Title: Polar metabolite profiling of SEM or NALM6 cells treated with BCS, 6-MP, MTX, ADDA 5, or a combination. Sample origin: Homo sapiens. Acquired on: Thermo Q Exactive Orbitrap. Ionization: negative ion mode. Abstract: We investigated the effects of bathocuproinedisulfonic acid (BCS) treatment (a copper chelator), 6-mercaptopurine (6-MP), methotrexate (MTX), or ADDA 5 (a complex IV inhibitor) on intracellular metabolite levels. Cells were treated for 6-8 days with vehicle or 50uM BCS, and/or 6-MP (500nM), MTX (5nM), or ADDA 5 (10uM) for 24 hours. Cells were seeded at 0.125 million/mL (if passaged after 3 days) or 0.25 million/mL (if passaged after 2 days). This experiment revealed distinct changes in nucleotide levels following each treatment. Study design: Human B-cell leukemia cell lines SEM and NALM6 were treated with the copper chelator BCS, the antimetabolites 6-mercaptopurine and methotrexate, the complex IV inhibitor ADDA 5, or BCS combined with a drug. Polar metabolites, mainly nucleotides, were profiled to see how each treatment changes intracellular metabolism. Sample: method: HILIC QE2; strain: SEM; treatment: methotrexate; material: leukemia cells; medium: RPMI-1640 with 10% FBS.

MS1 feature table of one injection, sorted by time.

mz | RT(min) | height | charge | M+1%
262.018 | 9.69 | 5.6e5 | 1 | 19
185.988 | 9.69 | 3.6e5 | - | -
287.041 | 9.69 | 2.8e5 | - | -
108.043 | 9.69 | 2.7e5 | - | -
251.041 | 9.69 | 2.3e5 | - | -
152.037 | 9.69 | 2.2e5 | - | -
396.999 | 9.72 | 2.1e6 | - | -
214.050 | 9.72 | 1.2e6 | - | -
283.265 | 9.72 | 7.4e5 | 1 | 19
146.094 | 9.72 | 4.9e5 | - | -
358.091 | 9.72 | 4.4e5 | 1 | 5
589.027 | 9.72 | 4.1e5 | 1 | 26
88.004 | 9.72 | 3.9e5 | - | -
353.009 | 9.72 | 3.3e5 | 1 | 10
160.026 | 9.72 | 2.7e5 | - | -
337.042 | 9.72 | 2.5e5 | - | -
122.026 | 9.72 | 2.3e5 | - | -
183.014 | 9.72 | 2.1e5 | - | -
323.063 | 9.74 | 2.2e6 | - | -
169.993 | 9.74 | 1.5e6 | - | -
154.016 | 9.74 | 5.0e5 | - | -
103.004 | 9.74 | 5.0e5 | - | -
187.026 | 9.74 | 2.6e5 | - | -
568.130 | 9.74 | 2.2e5 | - | -
316.068 | 9.74 | 2.0e5 | - | -
427.055 | 9.76 | 4.2e5 | - | -
78.959 | 9.77 | 1.6e6 | - | -
168.044 | 9.77 | 1.5e6 | - | -
302.052 | 9.77 | 1.2e6 | - | -
122.987 | 9.77 | 6.3e5 | - | -
580.066 | 9.77 | 4.7e5 | - | -
398.003 | 9.77 | 3.7e5 | - | -
95.962 | 9.77 | 3.6e5 | - | -
190.073 | 9.77 | 2.8e5 | - | -
319.049 | 9.77 | 2.0e5 | - | -
175.018 | 9.79 | 1.2e6 | - | -
134.049 | 9.79 | 4.8e5 | - | -
218.036 | 9.79 | 2.9e5 | - | -
248.969 | 9.79 | 2.0e5 | - | -
294.083 | 9.81 | 9.8e5 | 1 | 14
244.059 | 9.82 | 2.7e6 | - | -
262.076 | 9.82 | 3.7e5 | - | -
152.013 | 9.82 | 3.1e5 | - | -
156.032 | 9.82 | 2.0e5 | - | -
339.960 | 9.84 | 1.8e6 | 1 | 13
80.965 | 9.84 | 6.9e5 | - | -
130.052 | 9.84 | 6.2e5 | - | -
94.981 | 9.87 | 2.6e6 | - | -
151.053 | 9.87 | 7.0e5 | - | -
300.049 | 9.87 | 3.6e5 | - | -
163.053 | 9.87 | 3.4e5 | - | -
140.967 | 9.87 | 2.1e5 | - | -
510.113 | 9.87 | 2.1e5 | - | -
137.042 | 9.89 | 1.4e6 | - | -
118.053 | 9.89 | 1.0e6 | - | -
150.045 | 9.89 | 7.8e5 | - | -
686.125 | 9.89 | 7.2e5 | 1 | 26
114.021 | 9.89 | 6.0e5 | - | -
88.040 | 9.89 | 5.0e5 | - | -
335.063 | 9.91 | 8.1e5 | 1 | 14
181.063 | 9.91 | 8.9e5 | - | -
175.034 | 9.91 | 8.3e5 | - | -
123.058 | 9.91 | 7.5e5 | - | -
175.088 | 9.91 | 4.8e5 | - | -
211.073 | 9.91 | 3.5e5 | - | -
363.058 | 9.91 | 2.7e5 | - | -
307.065 | 9.94 | 2.7e6 | 1 | 9
320.063 | 9.94 | 2.1e6 | 1 | 14
225.052 | 9.94 | 5.8e5 | - | -
197.058 | 9.94 | 3.3e5 | - | -
153.068 | 9.94 | 3.2e5 | - | -
525.037 | 9.94 | 3.2e5 | - | -
153.032 | 9.94 | 2.0e5 | - | -
373.040 | 9.96 | 2.8e6 | - | -
359.043 | 9.96 | 2.5e6 | - | -
351.058 | 9.96 | 2.3e6 | - | -
327.048 | 9.96 | 1.6e6 | 1 | 13
257.982 | 9.96 | 1.3e6 | 1 | 14
347.039 | 9.96 | 6.0e5 | - | -
358.047 | 9.96 | 5.8e5 | - | -
332.063 | 9.96 | 5.0e5 | - | -
364.992 | 9.96 | 4.9e5 | - | -
273.073 | 9.96 | 3.5e5 | - | -
263.041 | 9.96 | 3.1e5 | - | -
322.079 | 9.96 | 2.6e5 | - | -
349.042 | 9.96 | 2.2e5 | - | -
226.084 | 9.96 | 2.4e5 | - | -
151.995 | 9.96 | 2.1e5 | - | -
142.052 | 9.96 | 2.1e5 | - | -
558.066 | 9.98 | 2.2e5 | - | -
124.000 | 9.99 | 1.8e6 | - | -
247.094 | 9.99 | 1.5e6 | 1 | 10
259.057 | 9.99 | 7.4e5 | 1 | 13
179.047 | 9.99 | 3.4e5 | - | -
185.113 | 9.99 | 2.5e5 | - | -
359.063 | 9.99 | 2.4e5 | - | -
126.021 | 10.01 | 4.4e5 | - | -
98.025 | 10.01 | 3.5e5 | - | -
196.063 | 10.01 | 3.4e5 | - | -
124.042 | 10.01 | 3.4e5 | - | -
363.034 | 10.01 | 3.4e5 | - | -
341.045 | 10.01 | 2.8e5 | - | -
414.070 | 10.01 | 2.2e5 | - | -
198.987 | 10.01 | 2.2e5 | - | -
172.063 | 10.01 | 2.0e5 | - | -
291.084 | 10.03 | 2.2e6 | 1 | 11
193.063 | 10.04 | 6.7e5 | - | -
199.026 | 10.04 | 4.5e5 | - | -
76.012 | 10.04 | 3.8e5 | - | -
246.062 | 10.04 | 2.9e5 | - | -
197.978 | 10.04 | 2.4e5 | - | -
155.036 | 10.04 | 2.3e5 | - | -
89.024 | 10.06 | 2.2e6 | - | -
290.100 | 10.06 | 3.3e5 | - | -
458.041 | 10.06 | 3.3e5 | - | -
289.020 | 10.06 | 2.8e5 | - | -
175.087 | 10.06 | 2.8e5 | - | -
446.034 | 10.06 | 2.7e5 | 1 | 23
108.005 | 10.06 | 2.7e5 | - | -
144.032 | 10.06 | 2.6e5 | - | -
413.067 | 10.08 | 9.7e5 | - | -
336.105 | 10.08 | 8.3e5 | 1 | 15
275.041 | 10.08 | 1.5e6 | - | -
319.031 | 10.08 | 6.3e5 | - | -
248.078 | 10.08 | 5.2e5 | 1 | 11
154.052 | 10.08 | 2.9e5 | - | -
213.003 | 10.08 | 2.6e5 | - | -
199.992 | 10.08 | 2.4e5 | - | -
365.084 | 10.11 | 1.5e6 | 1 | 14
165.061 | 10.11 | 1.0e6 | - | -
136.042 | 10.11 | 3.8e5 | - | -
267.072 | 10.11 | 2.7e5 | - | -
274.057 | 10.13 | 1.1e6 | - | -
447.090 | 10.13 | 4.3e5 | - | -
364.070 | 10.13 | 3.5e5 | - | -
232.047 | 10.13 | 2.0e5 | - | -
189.053 | 10.16 | 7.1e5 | - | -
271.105 | 10.16 | 4.3e5 | - | -
229.036 | 10.16 | 2.4e5 | - | -
219.052 | 10.16 | 2.2e5 | - | -
457.057 | 10.18 | 7.0e5 | 1 | 26
246.110 | 10.18 | 2.2e5 | - | -
166.062 | 10.18 | 2.0e5 | - | -
481.040 | 10.20 | 3.0e5 | 1 | 24
318.095 | 10.21 | 1.2e6 | 1 | 9
175.034 | 10.21 | 1.1e6 | - | -
351.057 | 10.21 | 1.1e6 | - | -
174.965 | 10.21 | 7.5e5 | - | -
175.089 | 10.21 | 4.0e5 | - | -
382.080 | 10.21 | 3.8e5 | 1 | 15
346.056 | 10.21 | 2.7e5 | - | -
339.058 | 10.23 | 9.2e5 | 1 | 14
191.011 | 10.23 | 3.3e5 | - | -
218.031 | 10.23 | 3.2e5 | - | -
381.543 | 10.23 | 3.0e5 | - | -
186.954 | 10.23 | 2.3e5 | - | -
302.534 | 10.26 | 1.6e6 | 1 | 6
278.948 | 10.26 | 6.8e5 | 1 | 21
147.025 | 10.26 | 4.2e5 | - | -
243.026 | 10.26 | 4.0e5 | - | -
129.016 | 10.26 | 3.5e5 | - | -
71.014 | 10.28 | 2.1e6 | - | -
279.940 | 10.28 | 7.8e5 | 1 | 11
149.035 | 10.28 | 7.8e5 | - | -
566.115 | 10.28 | 2.7e5 | 1 | 27
563.070 | 10.28 | 2.2e5 | - | -
528.132 | 10.28 | 2.1e5 | - | -
129.025 | 10.30 | 4.0e5 | - | -
211.035 | 10.30 | 3.6e5 | - | -
208.047 | 10.30 | 3.2e5 | - | -
281.028 | 10.30 | 3.1e5 | - | -
343.029 | 10.30 | 2.9e5 | 1 | 23
368.056 | 10.33 | 1.2e6 | 1 | 17
386.066 | 10.33 | 9.1e5 | - | -
303.036 | 10.33 | 6.4e5 | - | -
217.036 | 10.33 | 5.4e5 | - | -
382.966 | 10.33 | 4.8e5 | - | -
613.143 | 10.33 | 3.9e5 | - | -
102.028 | 10.33 | 2.9e5 | - | -
86.001 | 10.33 | 2.7e5 | - | -
377.034 | 10.33 | 2.4e5 | - | -
199.171 | 10.33 | 2.3e5 | - | -
71.014 | 10.35 | 2.5e6 | - | -
117.021 | 10.35 | 2.5e6 | - | -
183.972 | 10.35 | 1.7e6 | - | -
341.073 | 10.35 | 1.3e6 | - | -
425.004 | 10.35 | 1.0e6 | 1 | 15
423.040 | 10.35 | 5.2e5 | - | -
512.090 | 10.35 | 4.8e5 | 1 | 22
530.101 | 10.35 | 3.2e5 | 1 | 34
365.054 | 10.37 | 3.2e5 | - | -
449.106 | 10.37 | 2.7e5 | - | -
347.043 | 10.37 | 2.4e5 | - | -
343.043 | 10.37 | 2.2e5 | - | -
599.021 | 10.37 | 2.2e5 | - | -
426.058 | 10.38 | 2.9e6 | - | -
390.037 | 10.38 | 2.0e6 | - | -
443.014 | 10.38 | 8.5e5 | - | -
73.030 | 10.38 | 5.0e5 | - | -
441.051 | 10.38 | 4.4e5 | - | -
217.017 | 10.38 | 4.4e5 | - | -
152.982 | 10.38 | 4.3e5 | - | -
617.033 | 10.38 | 3.6e5 | 1 | 25
258.062 | 10.38 | 3.3e5 | - | -
375.069 | 10.38 | 2.8e5 | - | -
520.991 | 10.38 | 2.8e5 | - | -
405.029 | 10.38 | 2.7e5 | - | -
86.033 | 10.38 | 2.4e5 | - | -
502.981 | 10.38 | 2.4e5 | 1 | 34
381.049 | 10.38 | 2.4e5 | - | -
303.084 | 10.38 | 2.3e5 | - | -
131.000 | 10.40 | 8.4e5 | - | -
147.037 | 10.40 | 5.7e5 | - | -
465.089 | 10.40 | 4.4e5 | 1 | 20
100.012 | 10.40 | 3.7e5 | - | -
755.079 | 10.40 | 2.7e5 | - | -
191.090 | 10.40 | 2.6e5 | - | -
157.015 | 10.40 | 2.6e5 | - | -
341.975 | 10.40 | 2.6e5 | - | -
584.125 | 10.40 | 2.5e5 | - | -
204.052 | 10.40 | 2.1e5 | - | -
251.018 | 10.40 | 2.0e5 | - | -
366.068 | 10.43 | 1.3e6 | 1 | 15
227.962 | 10.43 | 1.1e6 | - | -
155.001 | 10.43 | 4.0e5 | - | -
317.063 | 10.43 | 2.3e5 | - | -
289.068 | 10.45 | 5.5e5 | - | -
88.988 | 10.45 | 5.4e5 | - | -
193.063 | 10.45 | 4.0e5 | - | -
557.113 | 10.45 | 3.0e5 | - | -
361.041 | 10.45 | 2.8e5 | - | -
179.047 | 10.45 | 2.6e5 | - | -
295.087 | 10.45 | 2.3e5 | - | -
229.084 | 10.48 | 5.4e5 | - | -
216.052 | 10.48 | 4.8e5 | - | -
163.053 | 10.48 | 4.4e5 | - | -
181.063 | 10.48 | 4.0e5 | - | -
234.063 | 10.48 | 2.7e5 | - | -
504.010 | 10.48 | 2.5e5 | - | -
255.063 | 10.48 | 2.1e5 | - | -
406.032 | 10.50 | 1.7e6 | - | -
368.009 | 10.50 | 9.8e5 | 1 | 18
151.053 | 10.50 | 6.5e5 | - | -
417.053 | 10.50 | 5.9e5 | 1 | 15
440.999 | 10.50 | 5.3e5 | 1 | 22
276.073 | 10.50 | 4.1e5 | 1 | 18
129.016 | 10.50 | 2.4e5 | - | -
422.991 | 10.50 | 2.1e5 | - | -
421.025 | 10.50 | 2.1e5 | - | -
393.049 | 10.52 | 2.7e5 | - | -
424.042 | 10.52 | 1.7e6 | - | -
399.042 | 10.52 | 6.7e5 | - | -
189.022 | 10.52 | 3.3e5 | - | -
122.026 | 10.52 | 2.1e5 | - | -
201.005 | 10.55 | 1.3e6 | - | -
184.026 | 10.55 | 9.7e5 | - | -
170.047 | 10.55 | 7.4e5 | - | -
140.037 | 10.55 | 5.2e5 | - | -
166.016 | 10.55 | 4.9e5 | - | -
301.068 | 10.55 | 4.0e5 | 1 | 15
520.004 | 10.55 | 3.0e5 | 1 | 20
233.012 | 10.55 | 2.7e5 | - | -
119.000 | 10.57 | 4.5e5 | - | -
72.993 | 10.57 | 4.5e5 | - | -
558.123 | 10.57 | 2.2e5 | 1 | 26
437.019 | 10.59 | 1.1e6 | - | -
325.078 | 10.59 | 2.8e5 | - | -
456.994 | 10.59 | 2.6e5 | 1 | 23
228.997 | 10.60 | 8.5e5 | 1 | 10
438.983 | 10.60 | 5.7e5 | 1 | 16
246.975 | 10.60 | 2.5e5 | - | -
573.107 | 10.60 | 2.1e5 | - | -
574.092 | 10.62 | 3.9e5 | - | -
260.041 | 10.62 | 2.5e5 | - | -
154.982 | 10.65 | 3.7e5 | - | -
294.083 | 10.67 | 1.8e6 | - | -
100.040 | 10.67 | 3.4e5 | - | -
453.994 | 10.67 | 2.6e5 | - | -
190.073 | 10.70 | 4.7e5 | - | -
232.047 | 10.70 | 2.7e5 | - | -
86.025 | 10.72 | 9.6e5 | - | -
128.037 | 10.75 | 2.5e6 | 1 | 5
302.052 | 10.75 | 2.3e6 | 1 | 11
323.063 | 10.75 | 7.1e5 | - | -
172.026 | 10.75 | 4.8e5 | - | -
333.060 | 10.77 | 5.3e5 | 1 | 11
351.094 | 10.77 | 2.8e5 | - | -
579.964 | 10.80 | 6.0e5 | - | -
379.966 | 10.82 | 5.0e5 | - | -
377.018 | 10.84 | 1.5e6 | 1 | 14
392.016 | 10.84 | 1.3e6 | - | -
394.032 | 10.84 | 4.3e5 | - | -
365.054 | 10.84 | 3.3e5 | 1 | 16
321.028 | 10.84 | 2.3e5 | - | -
177.005 | 10.84 | 2.4e6 | 1 | 7
395.028 | 10.84 | 1.7e6 | 1 | 14
161.047 | 10.84 | 1.6e6 | 1 | 9
319.012 | 10.84 | 1.0e6 | 1 | 11
349.023 | 10.84 | 9.5e5 | - | -
362.006 | 10.84 | 9.3e5 | - | -
360.026 | 10.84 | 4.7e5 | - | -
376.022 | 10.84 | 4.4e5 | - | -
292.068 | 10.84 | 3.8e5 | - | -
139.053 | 10.84 | 3.4e5 | - | -
125.026 | 10.84 | 3.1e5 | - | -
578.961 | 10.87 | 2.5e6 | - | -
361.023 | 10.87 | 1.6e6 | 1 | 11
106.024 | 10.87 | 6.7e5 | - | -
580.956 | 10.87 | 3.6e5 | 1 | 37
318.016 | 10.87 | 2.7e5 | - | -
333.028 | 10.87 | 2.2e5 | - | -
348.027 | 10.89 | 2.7e5 | - | -
243.063 | 10.89 | 2.7e6 | 1 | 11
242.055 | 10.89 | 6.2e5 | - | -
335.976 | 10.89 | 5.4e5 | - | -
121.042 | 10.89 | 4.8e5 | - | -
183.042 | 10.89 | 4.5e5 | - | -
182.034 | 10.89 | 2.9e5 | - | -
453.089 | 10.89 | 2.7e5 | 1 | 21
356.063 | 10.92 | 3.6e5 | 1 | 9
283.058 | 10.92 | 3.1e5 | - | -
691.126 | 10.92 | 2.7e5 | 1 | 35
236.042 | 10.92 | 2.4e5 | - | -
531.055 | 10.92 | 2.2e5 | - | -
192.053 | 10.94 | 1.4e6 | - | -
350.074 | 10.94 | 3.4e5 | - | -
553.080 | 10.94 | 2.2e5 | - | -
465.089 | 10.97 | 1.3e6 | 1 | 19
213.053 | 10.97 | 4.2e5 | - | -
365.037 | 10.99 | 2.7e5 | - | -
173.010 | 10.99 | 2.8e6 | 1 | 8
146.047 | 10.99 | 2.8e6 | - | -
361.023 | 10.99 | 2.4e6 | 1 | 12
367.052 | 10.99 | 1.7e6 | - | -
266.088 | 10.99 | 1.5e6 | 1 | 9
257.982 | 10.99 | 1.5e6 | 1 | 12
96.970 | 10.99 | 1.3e6 | - | -
338.074 | 10.99 | 1.3e6 | 1 | 10
381.982 | 10.99 | 1.3e6 | - | -
503.055 | 10.99 | 1.2e6 | - | -
88.988 | 10.99 | 1.1e6 | - | -
320.063 | 10.99 | 1.1e6 | 1 | 10
390.037 | 10.99 | 1.1e6 | - | -
276.073 | 10.99 | 1.0e6 | - | -
427.054 | 10.99 | 1.0e6 | - | -
127.005 | 10.99 | 9.8e5 | - | -
258.062 | 10.99 | 8.6e5 | - | -
170.995 | 10.99 | 8.3e5 | - | -
375.038 | 10.99 | 8.0e5 | - | -
409.044 | 10.99 | 7.3e5 | - | -
351.057 | 10.99 | 6.3e5 | - | -
606.075 | 10.99 | 6.2e5 | - | -
322.078 | 10.99 | 6.1e5 | 1 | 16
360.026 | 10.99 | 5.9e5 | - | -
319.079 | 10.99 | 5.4e5 | - | -
290.100 | 10.99 | 5.3e5 | - | -
385.063 | 10.99 | 4.9e5 | - | -
218.031 | 10.99 | 4.9e5 | - | -
247.094 | 10.99 | 4.4e5 | - | -
261.073 | 10.99 | 4.3e5 | - | -
381.049 | 10.99 | 4.1e5 | - | -
119.036 | 10.99 | 3.9e5 | - | -
230.067 | 10.99 | 3.9e5 | - | -
229.977 | 10.99 | 3.6e5 | - | -
274.057 | 10.99 | 3.6e5 | - | -
248.078 | 10.99 | 3.5e5 | - | -
109.042 | 10.99 | 3.5e5 | - | -
275.088 | 10.99 | 3.2e5 | - | -
78.959 | 10.99 | 2.9e5 | - | -
255.063 | 10.99 | 2.9e5 | - | -
363.038 | 10.99 | 2.8e5 | - | -
132.032 | 10.99 | 2.8e5 | - | -
304.069 | 10.99 | 2.7e5 | - | -
159.031 | 10.99 | 2.7e5 | - | -
293.099 | 10.99 | 2.6e5 | - | -
446.106 | 10.99 | 2.6e5 | - | -
229.084 | 10.99 | 2.5e5 | - | -
317.033 | 10.99 | 2.5e5 | - | -
138.987 | 10.99 | 2.4e5 | - | -
249.062 | 10.99 | 2.4e5 | - | -
169.063 | 10.99 | 2.3e5 | - | -
284.042 | 10.99 | 2.2e5 | - | -
349.042 | 10.99 | 2.2e5 | - | -
206.032 | 10.99 | 2.1e5 | - | -
257.042 | 10.99 | 2.0e5 | - | -
389.017 | 11.02 | 2.5e5 | 1 | 12
149.011 | 11.02 | 2.4e5 | - | -
118.016 | 11.04 | 3.2e5 | - | -
215.068 | 11.04 | 2.0e5 | - | -
134.989 | 11.09 | 7.8e5 | - | -
305.063 | 11.09 | 2.6e5 | 1 | 17
237.026 | 11.09 | 2.2e5 | - | -
573.107 | 11.12 | 4.4e5 | 1 | 16
208.047 | 11.12 | 3.7e5 | - | -
306.084 | 11.12 | 2.2e5 | - | -
135.025 | 11.14 | 1.8e6 | - | -
263.976 | 11.14 | 1.3e6 | - | -
134.990 | 11.14 | 1.2e6 | - | -
366.088 | 11.14 | 7.4e5 | 1 | 30
135.024 | 11.14 | 6.0e5 | - | -
